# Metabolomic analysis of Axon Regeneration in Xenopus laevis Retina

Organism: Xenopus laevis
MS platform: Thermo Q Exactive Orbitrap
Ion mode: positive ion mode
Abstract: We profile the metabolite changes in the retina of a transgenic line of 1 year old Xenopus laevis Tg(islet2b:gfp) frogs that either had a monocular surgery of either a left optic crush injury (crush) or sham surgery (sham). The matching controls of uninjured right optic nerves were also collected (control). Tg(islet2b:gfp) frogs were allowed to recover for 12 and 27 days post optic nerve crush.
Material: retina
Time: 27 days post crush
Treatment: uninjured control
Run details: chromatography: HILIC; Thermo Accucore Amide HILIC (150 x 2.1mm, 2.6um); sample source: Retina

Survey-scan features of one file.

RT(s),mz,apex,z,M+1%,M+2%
99,338.2595,7.8e5,-,-,-
99,484.3826,7.8e5,-,-,-
99,121.9742,7.8e5,-,-,-
99,182.1898,7.8e5,-,-,-
99,675.3249,7.7e5,1,27,40
99,394.3513,7.7e5,1,29,-
99,487.3586,7.6e5,-,-,-
99,440.3566,7.6e5,-,-,-
99,401.2860,7.6e5,-,-,-
99,368.4237,7.6e5,-,-,-
99,127.1228,7.4e5,-,-,-
99,742.4476,7.3e5,1,50,34
99,271.2735,7.3e5,-,-,-
99,410.3460,7.2e5,1,12,-
99,396.3305,7.1e5,-,-,-
99,302.2832,7.0e5,-,-,-
99,203.1748,6.9e5,-,-,-
99,586.4503,6.9e5,-,-,-
99,299.3048,6.9e5,-,-,-
99,528.4087,6.9e5,-,-,-
99,625.3900,6.8e5,-,-,-
99,614.4816,6.7e5,1,55,-
99,283.1741,6.6e5,-,-,-
99,429.3711,6.5e5,1,35,-
99,531.3849,6.5e5,-,-,-
99,429.3172,6.5e5,-,-,-
99,111.0917,6.4e5,-,-,-
99,173.0779,6.4e5,-,-,-
99,312.3612,6.3e5,-,-,-
99,615.3250,6.3e5,-,-,-
99,387.0857,6.2e5,1,31,-
99,132.0029,6.2e5,-,-,-
99,453.1657,6.2e5,-,-,-
99,219.0943,6.1e5,-,-,-
99,449.3469,6.1e5,-,-,-
99,374.3404,6.0e5,-,-,-
99,543.2467,6.0e5,-,-,-
99,301.0741,6.0e5,-,-,-
99,503.3536,6.0e5,-,-,-
99,270.3145,5.9e5,-,-,-
99,509.2858,5.8e5,-,-,-
99,398.2400,5.8e5,-,-,-
99,228.2315,5.7e5,-,-,-
99,308.2420,5.7e5,-,-,-
99,659.3507,5.6e5,-,-,-
99,340.3197,5.5e5,-,-,-
99,495.0887,5.5e5,1,15,-
99,719.3506,5.3e5,-,-,-
99,416.2262,5.3e5,-,-,-
99,445.3118,5.2e5,-,-,-
99,499.2204,5.2e5,-,-,-
99,146.9799,5.2e5,-,-,-
99,547.3585,5.1e5,1,47,-
99,473.3431,5.1e5,-,-,-
99,258.2781,5.1e5,-,-,-
99,525.2864,5.1e5,-,-,-
99,215.1247,5.1e5,-,-,-
99,254.2833,5.0e5,-,-,-
99,541.2603,5.0e5,-,-,-
99,299.1201,4.8e5,-,-,-
99,130.1588,4.8e5,-,-,-
99,296.2422,4.8e5,-,-,-
99,119.1178,4.7e5,-,-,-
99,71.0820,4.7e5,-,-,-
99,313.1973,4.7e5,-,-,-
99,644.4917,4.7e5,-,-,-
99,277.0768,4.7e5,-,-,-
99,399.2492,4.6e5,-,-,-
99,91.0544,4.6e5,-,-,-
99,158.1535,4.6e5,-,-,-
99,368.3509,4.6e5,-,-,-
99,591.3846,4.5e5,-,-,-
99,479.0937,4.5e5,-,-,-
99,434.2651,4.5e5,-,-,-
99,600.4659,4.5e5,-,-,-
99,366.3200,4.5e5,-,-,-
99,391.1921,4.5e5,-,-,-
99,380.3355,4.4e5,-,-,-
99,326.2525,4.3e5,-,-,-
99,400.3042,4.3e5,-,-,-
99,511.0836,4.3e5,-,-,-
99,352.3044,4.3e5,-,-,-
99,489.3381,4.2e5,-,-,-
99,786.4738,4.2e5,-,-,-
99,129.1384,4.1e5,-,-,-
99,526.3567,4.1e5,-,-,-
99,416.2838,4.1e5,-,-,-
99,272.2937,4.0e5,-,-,-
99,405.2596,4.0e5,-,-,-
99,557.1774,4.0e5,-,-,-
99,123.0789,3.9e5,-,-,-
99,386.2370,3.9e5,-,-,-
99,752.5130,3.9e5,1,59,-
99,186.1846,3.9e5,-,-,-
99,172.1690,3.9e5,-,-,-
99,414.3350,3.8e5,-,-,-
99,503.3326,3.7e5,1,52,-
99,472.3615,3.7e5,-,-,-
99,703.3768,3.7e5,-,-,-
99,202.1795,3.6e5,-,-,-
99,340.3563,3.6e5,-,-,-
99,616.4608,3.6e5,-,-,-
99,658.5075,3.5e5,-,-,-
99,356.3145,3.5e5,-,-,-
99,519.3274,3.5e5,-,-,-
99,517.3692,3.5e5,-,-,-
99,100.1122,3.5e5,-,-,-
99,439.2204,3.5e5,-,-,-
99,385.2908,3.5e5,-,-,-
99,371.2753,3.4e5,-,-,-
99,81.0451,3.4e5,-,-,-
99,496.4190,3.4e5,-,-,-
99,763.3775,3.4e5,-,-,-
99,195.1486,3.4e5,-,-,-
99,114.1276,3.4e5,-,-,-
99,477.3420,3.3e5,-,-,-
99,577.3694,3.3e5,-,-,-
99,796.5389,3.2e5,-,-,-
99,575.4111,3.2e5,-,-,-
99,95.0606,3.2e5,-,-,-
99,608.3829,3.2e5,-,-,-
99,572.4348,3.2e5,-,-,-
99,155.1538,3.2e5,-,-,-
99,465.2597,3.1e5,-,-,-
99,411.1604,3.1e5,-,-,-
99,460.3097,3.1e5,-,-,-
99,563.3536,3.1e5,-,-,-
99,254.1590,3.1e5,-,-,-
99,635.4105,3.0e5,-,-,-
99,540.3721,3.0e5,-,-,-
99,545.2434,3.0e5,-,-,-
99,342.2109,3.0e5,-,-,-
99,144.1379,3.0e5,-,-,-
99,590.4243,3.0e5,-,-,-
99,630.4766,2.9e5,-,-,-
99,242.2470,2.9e5,-,-,-
99,474.2896,2.9e5,-,-,-
99,214.2158,2.9e5,-,-,-
99,303.1404,2.8e5,-,-,-
99,773.4423,2.8e5,-,-,-
99,674.5030,2.8e5,-,-,-
99,702.5339,2.7e5,-,-,-
99,462.2401,2.7e5,-,-,-
99,561.3954,2.7e5,-,-,-
99,148.0963,2.7e5,-,-,-
99,295.0872,2.6e5,-,-,-
99,441.1753,2.6e5,-,-,-
99,430.2632,2.6e5,-,-,-
99,713.4421,2.6e5,-,-,-
99,516.3876,2.6e5,-,-,-
99,174.1484,2.6e5,-,-,-
99,289.1400,2.6e5,-,-,-
99,546.3978,2.6e5,-,-,-
99,69.0453,2.6e5,-,-,-
99,560.3256,2.5e5,-,-,-
99,708.5084,2.5e5,-,-,-
99,276.2677,2.5e5,-,-,-
99,729.4159,2.5e5,-,-,-
99,425.2857,2.4e5,-,-,-
99,213.1379,2.4e5,-,-,-
99,652.4092,2.4e5,-,-,-
99,224.1849,2.4e5,-,-,-
99,516.3008,2.4e5,-,-,-
99,87.0920,2.3e5,-,-,-
99,334.2858,2.3e5,-,-,-
99,422.3825,2.3e5,-,-,-
99,473.2630,2.3e5,-,-,-
99,115.1230,2.3e5,-,-,-
99,688.5179,2.3e5,-,-,-
99,389.2494,2.2e5,-,-,-
99,506.3232,2.2e5,-,-,-
99,230.2471,2.2e5,-,-,-
99,472.2736,2.2e5,-,-,-
99,434.3109,2.2e5,-,-,-
99,452.3927,2.1e5,-,-,-
99,293.0445,2.1e5,-,-,-
99,458.1432,2.1e5,-,-,-
99,206.1017,2.1e5,-,-,-
99,340.2567,2.1e5,-,-,-
99,169.1694,2.1e5,-,-,-
99,90.9769,2.1e5,-,-,-
99,350.3250,2.0e5,-,-,-
99,339.1285,2.0e5,-,-,-
99,286.2730,2.0e5,-,-,-
99,210.1329,1.9e5,-,-,-
99,569.3124,1.9e5,-,-,-
99,507.3266,1.9e5,-,-,-
99,678.4760,1.9e5,-,-,-
99,540.4450,1.9e5,-,-,-
99,474.2675,1.9e5,-,-,-
104,205.0787,1.4e6,1,12,-
104,146.1171,1.3e6,-,-,-
104,113.1073,1.3e6,-,-,-
104,167.1538,7.9e5,-,-,-
104,300.3250,7.9e5,-,-,-
104,88.1124,7.8e5,-,-,-
104,261.1299,7.8e5,-,-,-
104,180.0584,7.4e5,-,-,-
104,360.3611,7.0e5,-,-,-
104,79.9901,6.5e5,-,-,-
